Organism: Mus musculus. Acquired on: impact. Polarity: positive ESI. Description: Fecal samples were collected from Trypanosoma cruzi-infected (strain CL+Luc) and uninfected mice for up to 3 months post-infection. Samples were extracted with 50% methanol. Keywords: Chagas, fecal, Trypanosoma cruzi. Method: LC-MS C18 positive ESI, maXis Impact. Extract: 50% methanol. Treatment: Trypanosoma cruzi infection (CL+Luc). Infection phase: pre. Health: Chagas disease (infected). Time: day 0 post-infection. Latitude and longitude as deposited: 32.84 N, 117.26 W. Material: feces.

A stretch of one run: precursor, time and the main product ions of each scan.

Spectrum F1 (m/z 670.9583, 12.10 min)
115.081 62
117.095 60
380.248 73
409.266 77
424.272 53
431.284 67
438.800 57
446.283 58
453.295 75
467.306 70
497.822 82
504.326 65
511.336 58
519.335 57
533.346 74
534.342 53
555.877 54
562.369 56
563.369 79
621.414 56
669.431 274
670.952 999

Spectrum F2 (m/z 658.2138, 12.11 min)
117.096 539
216.924 536
226.956 631
417.271 460
447.297 573
453.302 360
453.793 442
467.308 376
475.308 568
482.316 484
496.331 691
496.836 473
525.354 518
525.855 558
554.369 358
569.384 381
584.392 371
591.385 402
621.440 384
655.938 668
656.193 999
656.439 718

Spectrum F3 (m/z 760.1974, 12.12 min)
117.094 76
233.179 55
380.252 57
389.252 52
402.261 57
409.270 78
431.280 73
431.782 52
433.276 62
438.288 75
447.291 68
460.300 64
467.310 81
489.323 73
496.331 73
505.336 59
518.343 75
525.356 57
547.366 61
679.460 58
737.498 52
760.191 999

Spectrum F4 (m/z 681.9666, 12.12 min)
117.096 128
157.125 102
186.127 96
226.955 161
380.244 108
389.249 105
431.281 120
438.285 150
447.294 120
467.309 139
475.302 111
489.319 94
496.333 109
497.321 102
504.336 112
525.350 101
554.371 103
583.391 137
612.417 103
679.451 200
680.466 240
681.957 999

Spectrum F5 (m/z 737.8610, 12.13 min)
99.085 375
117.095 999
157.125 343
175.137 608
186.128 331
233.177 441
313.200 315
380.248 687
389.253 598
409.269 659
438.290 831
447.295 869
467.313 869
467.811 316
496.335 707
505.337 688
525.352 526
554.375 384
563.376 772
583.398 319
621.418 710
679.465 707

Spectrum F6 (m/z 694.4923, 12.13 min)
117.096 120
216.926 101
226.953 142
380.249 112
409.266 146
438.288 183
467.308 174
496.328 173
525.351 197
525.854 104
554.376 101
554.878 117
583.394 116
679.461 123
681.442 119
691.465 201
691.723 138
691.980 211
692.234 101
692.461 730
692.713 999
692.965 919

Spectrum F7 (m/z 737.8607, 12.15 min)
87.050 298
108.090 384
117.096 999
157.126 439
175.136 695
186.129 327
233.178 382
351.228 349
380.247 566
389.253 572
409.270 586
438.290 738
447.295 897
467.312 829
496.332 703
496.834 283
505.335 772
525.353 580
554.376 526
563.377 732
621.421 701
679.462 767

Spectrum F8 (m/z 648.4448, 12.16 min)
117.095 85
158.968 70
186.126 77
373.244 97
431.789 64
438.292 82
467.314 195
489.321 115
504.330 76
518.349 69
525.345 98
526.360 67
547.363 105
576.388 70
583.394 95
621.422 67
634.427 98
645.185 145
645.430 98
646.432 74
646.927 135
648.441 999

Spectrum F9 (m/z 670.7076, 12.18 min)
99.086 50
108.092 56
117.095 47
226.954 49
336.070 60
380.247 69
389.255 62
402.256 64
409.270 67
425.268 50
433.281 78
438.290 49
467.310 111
496.324 49
505.313 47
525.352 54
547.366 50
563.369 48
606.401 53
612.407 53
667.461 47
670.701 999

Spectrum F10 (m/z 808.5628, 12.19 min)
87.049 33
115.079 36
117.096 44
157.124 41
186.127 37
359.221 35
417.267 38
438.286 45
446.290 61
447.293 48
467.311 32
475.306 49
475.808 48
533.350 35
554.375 46
562.376 38
563.379 32
612.415 30
621.424 31
679.465 38
737.512 31
808.556 999

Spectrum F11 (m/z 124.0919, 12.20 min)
83.065 373
105.048 41
106.069 112
107.065 76
110.090 41
121.092 50
122.099 267
124.090 999
